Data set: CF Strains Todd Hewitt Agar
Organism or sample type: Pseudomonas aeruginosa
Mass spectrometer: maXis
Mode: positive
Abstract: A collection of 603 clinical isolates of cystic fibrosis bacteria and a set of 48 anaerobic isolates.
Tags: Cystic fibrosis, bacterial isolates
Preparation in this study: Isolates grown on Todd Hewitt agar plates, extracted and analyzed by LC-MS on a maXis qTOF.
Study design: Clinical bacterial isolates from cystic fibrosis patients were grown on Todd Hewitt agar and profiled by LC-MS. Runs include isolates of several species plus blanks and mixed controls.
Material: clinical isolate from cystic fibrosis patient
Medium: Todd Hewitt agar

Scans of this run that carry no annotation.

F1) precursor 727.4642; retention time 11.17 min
strong (>30%): 51.0425 87.0460 117.0938 157.1432 175.1286 244.1723 267.1667 294.1304 294.2025 313.1501 370.1643 391.2766 420.0503 456.1892 488.3521 588.4399 591.3803 644.3646 685.4286 687.4425 724.4785 727.4683
medium (5-30%): 364.7873 467.1965 503.8310 587.5336 723.5317 724.4410

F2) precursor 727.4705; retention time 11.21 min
strong (>30%): 87.0426 294.1318 443.0062 685.4375 686.4366 687.4407 725.4134 727.4642
medium (5-30%): 85.1005 179.1061 186.1199 202.1171 234.1756 242.2600 261.1613 269.1991 294.2002 297.2907 312.1513 316.7102 319.2057 406.2614 429.2567 478.3088 503.3065 552.4100 706.4767 723.4595

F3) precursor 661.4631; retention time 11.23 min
strong (>30%): 661.4644
medium (5-30%): 149.0613 153.0879 176.0645 213.1642 216.9218 254.2803 271.1001 277.1826 283.2596 297.2067 313.2026 355.1476 435.9247 451.0412 451.1721 464.2541 467.1928 486.0490 525.2952 549.3851 550.3351 559.5004 605.3074 643.0284 658.5013 659.5368 659.5720

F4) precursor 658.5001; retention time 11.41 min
strong (>30%): 544.3583 656.4843 658.4989
medium (5-30%): 95.0955 158.9614 188.9344 209.1376 216.9249 225.0734 225.1053 249.1146 267.0925 395.7712 416.2341 432.2328 434.2447 459.2565 489.1706 521.3347 545.3590 546.3798 547.3755 549.3456 592.3293 618.5162 627.8359 655.5678 656.5695

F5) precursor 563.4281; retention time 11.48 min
strong (>30%): 561.3230 563.4258
medium (5-30%): 142.0255 185.0743 201.0556 267.9771 273.1631 282.2748 309.3160 310.3157 322.2064 327.1244 372.3370 394.3016 396.1947 426.1604 431.2685 449.3125 451.3030 457.2860 474.2495 490.4290 497.1524 517.3392 560.2443 560.5179 561.4021 561.5673

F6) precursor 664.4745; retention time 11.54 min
strong (>30%): 661.4647 662.4633 664.4822
medium (5-30%): 134.9975 200.1232 207.0667 225.0688 229.1431 254.2800 269.0057 282.3159 297.2588 323.8027 357.2295 371.2360 384.1977 418.3083 421.5061 429.1439 492.3139 495.2603 511.5981 595.4626 607.3738 629.7039 655.6465 660.5101 662.7512

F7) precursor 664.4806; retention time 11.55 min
strong (>30%): 661.4633 662.4621 664.4819
medium (5-30%): 87.0480 108.0908 124.0832 158.9578 161.0626 205.1948 225.0782 227.0934 269.9950 302.1599 312.2923 339.9650 344.0236 350.2645 368.2589 405.0074 456.2919 472.3505 496.5671 510.5585 512.5662 530.4017 607.3862 616.8906 661.2314

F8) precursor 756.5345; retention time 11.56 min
strong (>30%): 756.5391
medium (5-30%): 87.0461 90.9808 116.9155 195.0075 200.1207 203.1241 233.1786 244.1693 251.1424 270.1192 281.2486 309.2190 320.1455 323.1740 359.2054 369.0986 407.3392 429.0129 453.1719 552.5024 565.5452 586.4413 695.2656 713.5204 717.9506 753.5745 754.4705

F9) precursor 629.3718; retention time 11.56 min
strong (>30%): 629.3694
medium (5-30%): 124.1142 154.0809 185.0688 190.9618 226.9422 241.1223 248.1209 255.0037 264.9816 271.0086 272.9724 313.1923 324.9883 335.0202 338.8370 351.0612 351.1841 359.1413 368.1559 370.2912 378.1515 510.7630 510.9742 564.9591 610.7734 626.4418 627.5120

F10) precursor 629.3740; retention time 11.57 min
strong (>30%): 629.3729
medium (5-30%): 87.0444 110.0551 157.0789 163.1586 186.1226 216.9252 224.8996 270.2471 289.9432 295.1523 309.2859 336.9812 362.8624 389.2459 426.7479 428.1124 431.0667 487.3088 495.2753 528.5135 553.3728 564.9176 569.3156 583.4230 585.3929 626.5175 627.5231

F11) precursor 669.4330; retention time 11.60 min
strong (>30%): 226.9507 629.3721 630.3819 669.4250
medium (5-30%): 145.0866 186.1257 248.9304 258.1635 302.0091 302.2233 310.8303 312.0301 336.4165 373.1480 430.9190 457.3474 462.9293 496.1129 533.9533 542.5038 552.5512 569.2930 627.0364 631.3795 664.5012 666.5437 667.2970 667.3927

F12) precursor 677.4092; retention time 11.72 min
strong (>30%): 677.4065
medium (5-30%): 135.0001 139.0699 149.1316 193.1131 215.1073 242.2902 268.2955 276.2036 283.1852 309.2053 398.6827 429.2718 438.2768 439.2553 488.3084 500.6591 567.3186 605.3510 614.4826 629.5146 631.4097 642.4084 663.0330 663.4579 674.4196 675.4370 675.4870

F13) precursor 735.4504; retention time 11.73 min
strong (>30%): 184.0712 735.4486
medium (5-30%): 167.9693 193.1241 243.1667 250.1192 288.1978 289.2083 291.2199 330.8737 349.2343 349.7583 371.2361 469.2012 517.4648 527.3928 575.4262 586.5320 625.1231 641.2249 664.4619 689.4614 715.0070 717.4383 731.4353 731.5643 733.5474 733.6359

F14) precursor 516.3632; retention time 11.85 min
strong (>30%): 109.0999 264.8721 334.8025 378.9953 473.3023 516.3611
medium (5-30%): 96.9501 151.1440 153.0907 172.1174 181.1177 205.1894 247.2484 269.2513 273.1765 279.1194 315.0284 315.1696 345.1960 347.2247 469.3301 470.3531 473.1034 487.3220 513.2739 513.3385 513.3941 514.5086

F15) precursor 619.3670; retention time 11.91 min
strong (>30%): 619.3635
medium (5-30%): 57.9741 81.0709 107.9671 117.0900 158.9632 162.9911 221.1413 227.2071 240.1329 258.9559 272.1755 316.1975 357.1482 358.1555 381.7677 388.9402 389.2578 506.8450 507.2747 515.3164 538.3899 559.3327 573.3561 575.3748 615.4313 617.4612 617.5134

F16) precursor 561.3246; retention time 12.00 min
strong (>30%): 559.3795 559.5250 561.3271
medium (5-30%): 90.9752 140.0589 150.9557 161.0147 163.0518 176.0660 195.8747 197.1231 210.0731 230.1438 260.2462 290.9559 309.3241 310.3003 323.9466 347.1688 359.1566 393.1932 429.2932 473.2802 487.8922 503.5690 515.3101 543.3822 558.4342

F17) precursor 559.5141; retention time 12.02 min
strong (>30%): 90.9769 107.9689 124.0898 129.0501 135.0208 153.0904 157.1284 158.9665 176.0750 215.0841 216.9160 226.9518 286.9815 307.0552 357.1523 371.1542 390.2575 424.3029 470.5201 516.3117 517.3223 538.8451 557.2178 557.3739 557.5319 559.5162
medium (5-30%): 366.8257 407.0020

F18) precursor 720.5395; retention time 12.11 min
strong (>30%): 720.5397
medium (5-30%): 101.0959 117.0914 135.0762 157.1026 189.1337 194.9962 210.8890 226.9458 239.1813 243.9331 258.1591 260.1643 298.9202 324.1399 331.1922 418.2665 436.2651 497.2802 501.3314 523.4742 553.4930 608.4149 609.4150 707.0562 717.5186 717.9819 718.3282

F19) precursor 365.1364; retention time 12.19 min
strong (>30%): 90.9791 91.1042 149.0180 162.0474 172.1122 176.0913 183.1997 234.9793 250.1546 288.2533 291.2310 301.2386 305.1760 349.3246 363.2450 363.2753 365.1360
medium (5-30%): 186.1924

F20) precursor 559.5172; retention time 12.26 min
strong (>30%): 135.0005 158.9910 515.3140 559.5197
medium (5-30%): 132.9916 135.9701 165.1634 217.9311 228.1463 235.0681 289.0981 293.1718 299.1415 348.0815 385.2329 387.2098 432.3561 440.3080 457.2702 458.2857 473.2989 473.4070 488.4689 501.0309 502.3177 513.3469 557.3652 557.5419

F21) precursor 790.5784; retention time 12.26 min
strong (>30%): 790.5765
medium (5-30%): 162.0941 186.1311 203.1283 213.1999 255.0459 261.2068 295.1562 333.2009 348.1706 362.9297 379.9099 427.0978 427.2991 448.0168 448.9975 460.3664 487.3448 499.1060 521.3409 554.3516 588.5442 591.0257 618.4391 624.0452 663.4561 727.4979 786.6829

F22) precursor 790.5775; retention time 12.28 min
strong (>30%): 790.5764
medium (5-30%): 85.0967 87.0479 95.0838 99.0793 130.1613 176.0631 242.2811 311.9339 314.9536 348.1766 348.9894 357.1397 358.9942 373.2155 376.1711 394.1946 509.2498 583.9355 618.4281 704.9647 757.5084 758.0119 764.8578 786.4664 787.0519 787.5260 788.5807

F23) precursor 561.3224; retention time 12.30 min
strong (>30%): 559.3774 559.5106 561.3225
medium (5-30%): 80.9470 89.0605 107.0843 135.0066 150.9332 176.0588 219.0286 250.9905 299.0365 324.9803 335.1066 353.3098 355.1693 371.1678 374.1523 393.3653 399.3056 428.1516 431.2174 489.3845 515.2506 515.3088 538.3410 549.7241 558.4386

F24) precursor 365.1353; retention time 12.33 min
strong (>30%): 90.9767 116.0508 145.9396 182.1434 183.1804 184.1692 185.9866 193.7795 202.0912 215.0666 231.0914 291.1794 363.1607 363.2327 363.3123
medium (5-30%): 236.9178 297.6808 324.3309 325.3215 338.3356

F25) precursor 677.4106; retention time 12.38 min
strong (>30%): 677.4072
medium (5-30%): 125.0130 140.9709 176.0622 194.9744 197.1205 268.8435 272.1588 292.1169 294.1386 304.0119 316.1053 336.9372 409.0989 420.9933 423.2560 445.0040 467.2538 501.3590 550.3604 559.5108 575.8802 613.4448 640.4012 674.4523 674.4988 675.4791 675.5136

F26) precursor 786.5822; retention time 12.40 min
strong (>30%): 784.5624 786.5820
medium (5-30%): 87.0441 87.0571 91.9808 186.1302 216.9275 244.1566 264.8487 290.0033 305.2151 306.1779 365.2205 371.1558 375.7812 395.2646 421.2533 515.0123 560.3185 600.4017 663.4631 672.4673 676.3932 698.4396 708.4732 740.2035 745.5513 783.6196

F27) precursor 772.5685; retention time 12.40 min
strong (>30%): 772.5668
medium (5-30%): 166.0958 176.0116 207.1412 216.9288 226.9465 235.1615 255.1590 284.9845 290.2505 304.1151 329.2377 335.2221 336.2179 343.2125 357.1432 359.0241 387.2627 391.2751 392.2815 415.0379 509.2539 522.7556 620.5192 650.4245 699.3488 730.9677 769.6111

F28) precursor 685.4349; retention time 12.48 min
strong (>30%): 87.0423 107.9729 132.1030 162.0477 163.0032 193.0467 197.0788 221.0441 223.0642 237.8885 239.0950 241.0708 242.0838 244.8777 262.0221 297.1297 343.1387 351.1984 380.9122 410.0834 432.9659 457.2768 465.2436 623.7370 682.0765 683.4241 683.5388 685.4393

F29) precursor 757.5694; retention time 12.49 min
strong (>30%): 757.5699
medium (5-30%): 81.0903 88.0467 129.9571 146.9836 157.1031 158.9637 161.0371 175.0292 175.1344 179.9765 184.0699 186.1220 195.0030 195.0766 208.1437 216.9204 217.0797 299.0575 338.8108 357.2025 370.1108 439.2969 452.7776 509.2986 652.7280 683.1568 691.5116

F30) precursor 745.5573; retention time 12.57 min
strong (>30%): 745.5563
medium (5-30%): 90.9790 109.1102 124.0878 181.8969 189.0685 191.0692 200.9571 216.9213 218.9207 226.9480 273.6958 298.9758 337.9341 345.1642 436.7519 457.3249 576.0133 603.8959 612.4064 614.0358 631.3880 633.4415 634.4349 660.5259 677.4138 741.9857 743.5596
